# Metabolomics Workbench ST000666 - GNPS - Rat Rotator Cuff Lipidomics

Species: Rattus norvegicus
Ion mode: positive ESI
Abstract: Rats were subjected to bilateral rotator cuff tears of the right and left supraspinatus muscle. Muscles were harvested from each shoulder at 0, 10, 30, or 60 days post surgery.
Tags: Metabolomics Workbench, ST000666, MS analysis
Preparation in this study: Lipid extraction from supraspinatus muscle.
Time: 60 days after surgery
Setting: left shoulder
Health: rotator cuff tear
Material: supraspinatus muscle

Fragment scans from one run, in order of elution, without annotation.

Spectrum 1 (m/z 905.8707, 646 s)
1. 265.2534	53
2. 266.2569	23
3. 267.2690	22
4. 341.3057	26
5. 575.5021	25
6. 576.5052	40
7. 577.5176	158
8. 578.5208	229
9. 603.5308	900
10. 604.5347	879
11. 605.5461	999
12. 606.5496	855
13. 607.5668	290
14. 608.5654	344
15. 631.5643	143
16. 632.5674	268
17. 888.8068	139
18. 902.9664	51

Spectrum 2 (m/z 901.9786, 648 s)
1. 263.2375	26
2. 265.2532	24
3. 339.2898	22
4. 576.5057	17
5. 580.5353	22
6. 599.5024	90
7. 600.5058	182
8. 601.5162	651
9. 602.5192	999
10. 603.5320	459
11. 604.5349	726
12. 605.5466	16
13. 606.5487	26
14. 627.5331	16
15. 628.5350	38
16. 866.7645	45
17. 884.7755	344
18. 898.9462	37

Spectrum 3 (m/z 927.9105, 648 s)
1. 578.5183	62
2. 599.5012	98
3. 600.5043	163
4. 601.5160	75
5. 602.5188	122
6. 603.5322	78
7. 604.5357	105
8. 605.5474	174
9. 606.5510	251
10. 625.5135	117
11. 626.5204	139
12. 627.5314	184
13. 628.5358	315
14. 629.5479	202
15. 630.5518	379
16. 654.5507	94
17. 909.7852	999
18. 910.7905	415

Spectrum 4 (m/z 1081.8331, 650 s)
1. 116.9685	11
2. 195.0355	999
3. 196.0383	18
4. 603.5282	12
5. 605.5446	35
6. 647.5046	16
7. 685.6111	61
8. 731.5895	13
9. 733.6111	12
10. 909.7799	12
11. 945.8483	57
12. 971.7701	37
13. 971.8013	46
14. 971.8712	390
15. 1013.8425	18
16. 1030.7438	49
17. 1030.8756	384
18. 1081.8300	625

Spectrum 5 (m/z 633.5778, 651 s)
1. 293.2815	11
2. 605.5461	305
3. 631.5638	839
4. 633.5774	999

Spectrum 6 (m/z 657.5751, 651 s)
1. 321.3166	15
2. 605.5479	139
3. 631.5626	495
4. 633.5789	999
5. 657.5793	736

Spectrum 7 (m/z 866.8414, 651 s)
1. 551.5024	126
2. 565.5181	378
3. 566.5186	30
4. 567.5245	32
5. 578.5215	29
6. 579.5334	999
7. 592.5361	31
8. 593.5482	461
9. 605.5497	20
10. 607.5624	50
11. 621.5769	13
12. 631.5645	60
13. 633.5783	146
14. 657.5817	175
15. 864.0676	15

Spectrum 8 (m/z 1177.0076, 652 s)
1. 597.4874	32
2. 599.5015	60
3. 601.5160	46
4. 623.5020	72
5. 651.5316	22
6. 659.5953	62
7. 661.6123	196
8. 685.6102	100
9. 687.6261	42
10. 707.5938	21
11. 709.6125	33
12. 733.6109	42
13. 855.7364	19
14. 877.7305	80
15. 879.7409	162
16. 989.8519	81
17. 1006.8763	999
18. 1177.0052	398

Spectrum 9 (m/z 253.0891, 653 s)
1. 59.0643	414
2. 88.9381	20
3. 116.9691	417
4. 134.9791	34
5. 152.9886	27
6. 195.0363	999
7. 253.0890	56

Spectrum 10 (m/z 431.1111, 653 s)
1. 116.9681	70
2. 134.9786	19
3. 152.9894	13
4. 165.0909	52
5. 166.0945	38
6. 167.0984	12
7. 195.0360	998
8. 237.0833	999
9. 253.0887	22
10. 431.1102	43

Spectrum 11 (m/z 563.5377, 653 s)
1. 57.0741	9
2. 69.0721	5
3. 71.0876	10
4. 83.0875	5
5. 85.1031	8
6. 97.1024	6
7. 165.0908	5
8. 195.0362	125
9. 237.0829	112
10. 430.3765	12
11. 431.1129	8
12. 431.3801	71
13. 561.7587	8
14. 563.5374	999

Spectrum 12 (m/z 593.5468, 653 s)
1. 95.0877	8
2. 192.8971	8
3. 195.0355	239
4. 237.0828	10
5. 239.2419	9
6. 268.9471	39
7. 295.0020	11
8. 310.9977	49
9. 329.0065	103
10. 353.0413	15
11. 369.8865	18
12. 371.0550	683
13. 431.3766	16
14. 563.5394	550
15. 564.5368	25
16. 565.0764	35
17. 565.5330	10
18. 593.5480	999
